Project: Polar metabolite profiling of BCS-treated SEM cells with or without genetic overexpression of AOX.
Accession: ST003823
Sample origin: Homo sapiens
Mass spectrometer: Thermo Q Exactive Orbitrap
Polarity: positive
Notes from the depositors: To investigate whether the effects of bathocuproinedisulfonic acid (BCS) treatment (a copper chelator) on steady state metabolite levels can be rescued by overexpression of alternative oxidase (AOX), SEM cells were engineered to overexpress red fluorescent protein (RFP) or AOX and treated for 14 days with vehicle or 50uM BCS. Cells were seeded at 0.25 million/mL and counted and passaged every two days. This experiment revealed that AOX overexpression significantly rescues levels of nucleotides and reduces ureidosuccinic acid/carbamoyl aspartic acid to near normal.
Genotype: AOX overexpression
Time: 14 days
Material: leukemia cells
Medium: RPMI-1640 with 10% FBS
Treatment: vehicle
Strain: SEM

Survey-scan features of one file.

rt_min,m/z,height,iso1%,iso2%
10.79,176.139,5.2e4,-,-
10.79,294.081,4.5e4,-,-
10.79,522.201,4.5e4,-,-
10.82,322.111,1.2e5,-,-
10.82,277.054,1.2e5,-,-
10.82,142.948,7.6e4,-,-
10.84,389.128,5.2e4,-,-
10.87,324.057,6.2e4,-,-
10.89,447.065,1.2e5,-,-
10.89,342.101,3.9e4,-,-
10.92,252.992,4.2e5,-,-
10.92,482.995,1.1e5,-,-
10.92,268.966,7.6e4,-,-
10.92,395.997,5.7e4,-,-
10.92,261.071,5.4e4,-,-
10.92,414.949,5.2e4,-,-
10.92,196.982,5.0e4,-,-
10.94,181.008,2.6e5,-,-
10.94,340.085,2.1e5,-,-
10.94,165.051,7.5e4,-,-
10.94,200.040,7.0e4,-,-
10.94,468.998,6.9e4,-,-
10.94,276.154,5.5e4,-,-
10.94,322.075,5.2e4,-,-
10.94,392.967,5.1e4,-,-
10.94,476.977,4.9e4,-,-
10.94,348.054,4.4e4,-,-
10.97,367.096,3.2e5,14,-
10.97,389.078,2.5e5,-,-
10.97,273.036,1.7e5,-,-
10.97,447.016,1.3e5,-,-
10.97,205.081,9.5e4,-,-
10.97,461.000,7.2e4,-,-
10.97,454.996,6.2e4,-,-
10.97,489.083,6.0e4,-,-
10.97,677.084,5.5e4,-,-
10.97,313.028,5.4e4,-,-
10.97,208.045,5.4e4,-,-
10.97,304.065,5.0e4,-,-
10.97,356.057,4.4e4,-,-
10.97,405.052,4.0e4,-,-
10.99,246.984,3.0e5,-,-
10.99,313.065,2.4e5,-,-
10.99,442.061,2.1e5,-,-
10.99,349.086,1.9e5,-,-
10.99,331.075,1.9e5,-,-
10.99,334.075,1.4e5,-,-
10.99,190.034,1.1e5,-,-
10.99,337.030,1.1e5,-,-
10.99,366.064,6.7e4,-,-
10.99,462.991,6.0e4,-,-
10.99,441.065,5.6e4,-,-
10.99,149.063,5.2e4,-,-
10.99,360.138,5.1e4,-,-
10.99,135.040,4.4e4,-,-
10.99,296.096,4.3e4,-,-
10.99,291.082,4.0e4,-,-
10.99,260.076,3.9e4,-,-
11.02,759.966,1.6e5,-,-
11.02,303.081,9.0e4,-,-
11.02,414.058,6.6e4,-,-
11.02,254.086,6.4e4,-,-
11.02,184.066,6.3e4,-,-
11.02,260.196,5.2e4,-,-
11.02,257.076,5.0e4,-,-
11.02,611.019,4.4e4,-,-
11.02,708.504,4.0e4,-,-
11.04,627.944,2.3e5,27,17
11.04,216.017,4.4e4,-,-
11.04,243.054,3.9e4,-,-
11.07,589.041,1.9e5,18,-
11.07,753.962,1.1e5,-,-
11.07,746.093,1.0e5,-,-
11.07,190.049,6.9e4,-,-
11.07,545.955,6.0e4,-,-
11.07,212.084,4.2e4,-,-
11.07,589.949,4.1e4,-,-
11.10,589.006,3.0e5,28,17
11.10,97.028,1.2e5,-,-
11.10,567.058,9.6e4,-,-
11.10,237.169,8.6e4,-,-
11.10,484.127,4.6e4,-,-
11.10,760.968,4.5e4,-,-
11.12,348.068,2.5e5,14,-
11.12,139.018,9.9e4,-,-
11.12,567.966,9.7e4,-,-
11.12,97.991,9.0e4,-,-
11.12,911.999,7.8e4,-,-
11.12,508.032,7.4e4,-,-
11.12,586.973,5.8e4,-,-
11.12,97.027,5.6e4,-,-
11.12,381.080,5.5e4,-,-
11.12,525.028,4.5e4,-,-
11.15,551.951,1.6e5,29,-
11.15,546.998,1.5e5,30,-
11.15,560.921,4.6e4,-,-
11.15,356.277,4.2e4,-,-
11.15,429.038,4.0e4,-,-
11.17,382.076,1.7e5,-,-
11.20,426.988,6.1e4,-,-
11.20,266.087,5.4e4,-,-
11.20,235.153,4.7e4,-,-
11.20,419.073,4.6e4,-,-
11.22,391.042,4.0e5,15,-
11.22,395.997,9.3e4,-,-
11.22,364.064,4.8e4,-,-
11.22,722.504,4.3e4,-,-
11.25,177.050,2.4e5,-,-
11.25,134.044,1.9e5,-,-
11.25,157.170,1.3e5,-,-
11.25,175.180,9.1e4,-,-
11.25,411.972,5.3e4,-,-
11.25,567.108,4.7e4,-,-
11.27,199.032,2.2e5,-,-
11.27,303.046,1.1e5,-,-
11.27,281.098,4.3e4,-,-
11.30,247.093,3.8e4,-,-
11.32,319.112,8.6e4,-,-
11.35,375.112,1.2e5,-,-
11.35,362.117,7.7e4,-,-
11.38,744.078,5.6e4,-,-
11.38,568.091,3.9e4,-,-
11.43,343.052,5.4e5,12,11
11.43,631.165,3.1e5,25,-
11.43,363.149,1.6e5,-,-
11.43,175.144,1.4e5,-,-
11.43,287.086,7.8e4,-,-
11.43,408.159,7.4e4,-,-
11.45,597.997,8.9e4,40,-
11.45,158.044,5.1e4,-,-
11.45,284.098,3.9e4,-,-
11.48,196.982,4.6e4,-,-
11.50,404.023,1.2e5,-,-
11.50,427.097,7.0e4,-,-
11.50,330.028,5.1e4,-,-
11.50,263.087,4.5e4,-,-
11.53,181.008,2.6e5,-,-
11.53,290.145,8.1e4,-,-
11.53,163.079,4.1e4,-,-
11.55,181.090,5.4e4,-,-
11.55,537.037,4.8e4,-,-
11.58,184.108,1.4e5,-,-
11.58,243.964,6.7e4,-,-
11.61,484.274,9.3e4,-,-
11.61,142.948,3.8e4,-,-
11.63,203.150,4.1e5,11,-
11.66,162.076,5.9e5,-,-
11.66,188.175,5.3e5,10,-
11.66,645.126,1.8e5,27,-
11.66,648.130,6.8e4,-,-
11.66,146.165,6.2e4,-,-
11.68,340.078,4.3e4,-,-
11.71,364.097,1.1e5,-,-
11.71,255.008,8.7e4,-,-
11.71,309.040,4.7e4,-,-
11.73,174.997,1.4e5,-,-
11.73,211.018,1.0e5,-,-
11.73,238.037,6.7e4,-,-
11.73,369.052,5.9e4,-,-
11.73,487.026,4.9e4,-,-
11.73,465.031,4.1e4,-,-
11.73,233.026,4.0e4,-,-
11.73,761.983,3.9e4,-,-
11.76,347.070,3.3e5,-,-
11.76,740.005,6.8e4,-,-
11.76,193.008,6.2e4,-,-
11.76,705.790,4.4e4,-,-
11.79,344.989,5.2e4,-,-
11.79,247.055,3.9e4,-,-
11.81,123.040,3.0e5,12,16
11.81,195.025,1.9e5,-,-
11.81,706.076,1.2e5,-,-
11.81,366.064,8.5e4,-,-
11.81,236.051,6.6e4,-,-
11.84,164.067,2.0e5,-,-
11.86,590.087,9.6e4,-,-
11.86,616.157,9.4e4,-,-
11.86,618.443,5.0e4,-,-
11.86,259.092,4.7e4,-,-
11.86,134.966,4.2e4,-,-
11.89,613.153,2.8e5,25,-
11.89,164.103,2.4e5,-,-
11.89,277.102,1.4e5,-,-
11.89,205.154,4.5e4,-,-
11.91,454.095,1.4e5,-,-
11.91,433.037,8.5e4,-,-
11.91,409.075,4.2e4,-,-
11.94,428.081,3.5e5,15,-
11.94,322.075,3.4e5,15,-
11.94,619.161,1.7e5,18,-
11.94,410.071,1.4e5,-,-
11.94,746.093,9.8e4,-,-
11.94,617.817,9.6e4,69,-
11.94,248.076,9.0e4,-,-
11.94,618.192,9.0e4,-,-
11.94,427.085,8.8e4,-,-
11.94,278.086,5.4e4,-,-
11.94,830.586,4.7e4,-,-
11.94,988.306,4.3e4,-,-
11.96,164.920,5.7e4,-,-
11.99,263.087,3.0e5,9,-
11.99,142.938,1.6e5,-,-
11.99,245.076,1.1e5,-,-
12.02,249.071,1.5e5,-,-
12.02,617.942,1.4e5,-,-
12.02,618.067,1.3e5,-,-
12.02,215.081,5.8e4,-,-
12.02,262.887,5.3e4,-,-
12.02,617.692,4.9e4,-,-
12.02,296.044,4.0e4,-,-
12.04,705.932,9.4e4,-,-
12.04,528.925,8.3e4,26,-
12.04,823.756,5.1e4,-,-
12.07,621.933,6.2e4,-,-
12.07,568.091,5.9e4,-,-
12.09,547.971,3.9e5,24,17
12.09,384.075,3.8e5,13,-
12.09,364.097,2.1e5,16,-
12.09,444.029,2.1e5,-,-
12.09,523.970,1.8e5,21,-
12.09,506.958,1.7e5,-,-
12.09,175.180,9.7e4,-,-
12.09,528.940,7.9e4,-,-
12.09,412.106,7.9e4,-,-
12.09,524.954,7.0e4,-,-
12.09,990.907,4.8e4,-,-
12.09,97.027,4.7e4,-,-
12.09,340.061,4.1e4,-,-
12.12,97.028,5.5e4,-,-
12.12,563.945,5.0e4,-,-
12.12,466.011,4.0e4,-,-
12.14,389.031,2.5e5,15,-
12.14,405.005,7.9e4,-,-
12.14,261.993,6.2e4,-,-
12.14,830.752,4.2e4,-,-
12.17,417.968,2.0e5,-,-
12.17,370.095,1.2e5,-,-
12.17,416.984,8.5e4,-,-
12.17,310.007,8.5e4,-,-
12.17,292.981,5.5e4,-,-
12.17,698.965,4.6e4,-,-
12.19,439.937,1.2e5,-,-
12.19,375.051,5.9e4,-,-
12.19,314.963,5.0e4,-,-
12.22,709.784,2.0e5,-,-
12.22,256.029,1.3e5,-,-
12.22,297.055,1.3e5,-,-
12.22,236.997,7.5e4,-,-
12.22,621.312,7.1e4,-,-
12.22,710.644,5.8e4,-,-
12.22,372.033,4.9e4,-,-
12.25,215.016,5.3e5,6,-
12.25,710.214,2.6e5,-,-
12.25,709.928,2.5e5,-,-
12.25,710.071,2.4e5,-,-
12.25,710.357,1.5e5,-,-
12.25,621.438,6.8e4,-,-
12.25,435.977,6.7e4,-,-
12.25,830.586,4.8e4,-,-
12.25,264.071,4.0e4,-,-
12.25,230.989,4.0e4,-,-
12.27,710.500,6.7e4,-,-
12.27,455.022,6.6e4,-,-
12.27,706.505,6.2e4,-,-
12.27,193.133,3.9e4,-,-
12.30,240.142,5.2e4,-,-
12.32,259.938,8.3e4,-,-
12.32,823.756,6.6e4,-,-
12.32,341.001,4.9e4,-,-
12.32,232.042,4.8e4,-,-
12.32,206.055,3.9e4,-,-
12.35,304.022,1.7e5,20,-
12.35,827.916,1.7e5,119,-
12.35,319.999,1.5e5,-,-
12.35,993.499,1.3e5,-,-
12.35,706.219,1.2e5,-,-
12.35,606.082,1.1e5,-,-
12.35,993.900,9.7e4,-,-
12.35,993.299,9.2e4,41,-
12.35,278.973,6.7e4,-,-
12.35,988.306,6.3e4,-,-
12.35,322.032,5.6e4,-,-
12.35,988.105,4.7e4,-,-
12.35,705.789,4.4e4,-,-
12.37,243.964,4.7e5,-,-
12.37,828.418,2.1e5,-,-
12.37,345.048,1.5e5,27,15
12.37,709.641,9.1e4,-,-
12.37,464.938,6.4e4,-,-
12.37,994.101,6.1e4,-,-
12.37,507.960,5.1e4,-,-
12.37,499.949,4.8e4,-,-
12.40,505.957,3.5e5,-,-
12.40,367.091,1.6e5,-,-
12.40,271.005,1.1e5,-,-
12.40,284.991,1.0e5,-,-
12.40,385.045,9.3e4,-,-
12.40,176.139,9.0e4,-,-
12.40,827.749,8.7e4,83,-
12.40,823.589,7.8e4,82,-
12.40,286.979,7.2e4,-,-
12.40,266.050,6.6e4,-,-
12.40,546.986,5.8e4,-,-
12.40,292.987,5.4e4,-,-
12.40,387.041,4.6e4,-,-
12.42,189.159,2.7e5,11,-
12.42,361.038,8.5e4,-,-
12.42,378.064,5.1e4,-,-
12.42,243.054,4.1e4,-,-
12.45,234.076,1.9e5,-,-
12.45,250.987,1.4e5,-,-
12.45,706.362,1.1e5,-,-
12.45,483.971,8.9e4,-,-
12.45,383.020,7.4e4,-,-
12.45,527.939,6.7e4,-,-
12.45,823.422,5.9e4,-,-
12.45,585.118,5.2e4,-,-
12.45,400.086,4.3e4,-,-
12.45,433.037,4.1e4,-,-
12.47,828.084,2.3e5,-,-
12.47,993.700,9.6e4,-,-
12.47,830.669,6.2e4,-,-
12.47,112.050,5.8e4,-,-
12.47,993.098,5.0e4,-,-
12.47,364.201,4.4e4,-,-
12.50,306.092,2.9e5,-,-
12.53,328.073,2.1e5,-,-
12.53,263.087,5.8e4,-,-
12.53,344.047,4.6e4,-,-
12.53,191.139,4.4e4,-,-
12.55,115.086,2.9e5,-,-
12.55,70.065,7.3e4,-,-
12.55,218.987,6.8e4,-,-
12.55,370.095,4.6e4,-,-
12.58,402.085,8.2e4,-,-
12.60,407.041,5.8e4,-,-
12.60,830.586,4.6e4,-,-
12.63,142.948,3.9e4,-,-
12.68,369.247,1.4e5,-,-
12.68,536.005,7.3e4,-,-
12.68,407.983,5.1e4,-,-
12.70,424.100,9.7e4,-,-
12.76,584.135,8.4e4,-,-
12.78,618.318,3.9e4,-,-
12.83,144.102,1.8e5,-,-
12.86,161.128,4.3e5,9,-
12.86,261.993,5.0e4,-,-
12.96,827.749,4.3e4,-,-
12.99,100.087,3.5e5,-,-
12.99,526.996,4.5e4,-,-
13.01,405.007,7.2e4,-,-
13.01,598.065,6.6e4,-,-
13.01,175.144,4.1e4,-,-
13.01,621.187,3.9e4,-,-
13.01,562.990,3.9e4,-,-
13.04,523.996,4.8e5,12,-
13.04,548.965,4.9e4,-,-
13.07,545.964,1.9e5,28,-
13.07,586.991,5.8e4,-,-
13.09,563.973,8.6e4,-,-
13.12,567.943,4.0e4,-,-
13.14,366.064,7.2e4,-,-
13.14,499.001,4.1e4,-,-
13.25,221.003,4.8e4,-,-
13.27,127.061,1.2e5,-,-
13.27,152.056,6.0e4,-,-
13.45,234.982,3.9e4,-,-
13.58,988.640,4.7e4,-,-
13.61,199.091,8.1e4,-,-
13.61,177.108,4.8e4,-,-
13.64,246.180,1.9e5,15,-
13.64,84.080,5.8e4,-,-
13.64,621.313,4.1e4,-,-
13.66,154.123,2.5e5,-,-
13.66,154.130,7.2e4,-,-
13.66,988.699,6.0e4,-,-
13.66,186.196,5.6e4,-,-
13.66,366.212,4.5e4,-,-
13.69,136.100,1.2e5,-,-
13.69,347.070,7.1e4,27,-
13.69,382.013,6.4e4,-,-
13.69,179.128,4.6e4,-,-
13.69,250.050,4.2e4,-,-
13.71,366.038,3.7e5,12,-
13.71,276.070,2.8e5,11,-
13.71,476.194,2.5e5,-,-
13.71,286.054,2.4e5,12,-
13.71,194.044,1.6e5,-,-
13.71,555.143,1.4e5,-,-
13.71,90.094,1.3e5,-,-
13.71,258.060,1.2e5,-,-
13.71,212.055,1.2e5,-,-
13.71,687.104,1.2e5,-,-
13.71,385.071,1.0e5,33,-
13.71,388.020,9.1e4,-,-
13.71,468.180,7.3e4,-,-
13.71,84.044,6.2e4,-,-
13.71,681.090,4.9e4,-,-
13.71,422.034,4.8e4,-,-
13.71,464.002,4.5e4,-,-
